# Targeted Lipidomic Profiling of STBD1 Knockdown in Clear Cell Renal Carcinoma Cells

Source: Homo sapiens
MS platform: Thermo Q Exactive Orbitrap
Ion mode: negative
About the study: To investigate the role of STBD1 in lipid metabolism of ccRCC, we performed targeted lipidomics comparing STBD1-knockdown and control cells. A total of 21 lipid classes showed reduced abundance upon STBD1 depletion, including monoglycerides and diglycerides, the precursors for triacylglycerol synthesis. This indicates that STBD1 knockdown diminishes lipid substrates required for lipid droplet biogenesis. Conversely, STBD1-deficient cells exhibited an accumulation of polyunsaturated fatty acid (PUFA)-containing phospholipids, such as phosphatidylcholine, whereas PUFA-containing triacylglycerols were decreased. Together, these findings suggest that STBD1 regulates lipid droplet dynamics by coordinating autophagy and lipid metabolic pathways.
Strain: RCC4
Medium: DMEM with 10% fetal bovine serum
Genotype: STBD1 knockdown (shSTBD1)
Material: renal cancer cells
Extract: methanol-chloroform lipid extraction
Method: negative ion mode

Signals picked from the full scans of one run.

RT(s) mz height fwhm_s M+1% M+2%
531 1686.1816 1.0e5 10 - -
531 849.5723 7.7e4 11 74 -
531 932.5732 7.4e4 11 - -
532 1221.7800 1.5e5 8 - -
532 1002.5713 1.4e5 18 - -
532 927.5628 1.4e5 10 50 -
532 795.5935 9.3e4 10 - -
532 297.2437 8.9e4 16 - -
532 243.1600 8.3e4 13 - -
534 626.5493 1.3e5 10 - -
534 1543.1644 6.6e4 10 - -
534 271.1918 4.5e4 16 - -
535 882.4885 1.3e5 13 - -
535 1687.1889 1.2e5 10 - -
535 995.5492 8.4e4 13 - -
535 249.9705 7.4e4 11 - -
535 857.5610 7.3e4 18 - -
535 923.5482 7.3e4 21 - -
537 696.4968 8.4e4 14 - -
537 761.5302 5.9e4 6 - -
539 804.5364 1.0e5 7 - -
539 908.5025 6.1e4 8 79 -
539 257.1758 3.8e4 31 - -
540 922.5799 1.2e5 11 38 -
540 981.5698 9.9e4 7 - -
540 1069.5522 9.0e4 15 - -
540 256.9550 8.9e4 29 - -
540 876.4995 8.1e4 8 57 -
540 800.5472 5.8e4 24 - -
540 806.5474 5.8e4 11 - -
540 249.1491 3.5e4 8 - -
540 944.4873 3.2e4 8 - -
540 1003.5754 3.1e4 15 - -
540 925.5503 3.0e4 10 - -
540 863.6011 2.6e4 6 - -
542 361.1634 6.9e4 15 - -
542 1259.8008 6.0e4 8 68 -
542 964.5506 5.0e4 11 53 -
542 242.9434 4.1e4 25 - -
542 1020.5382 3.0e4 8 - -
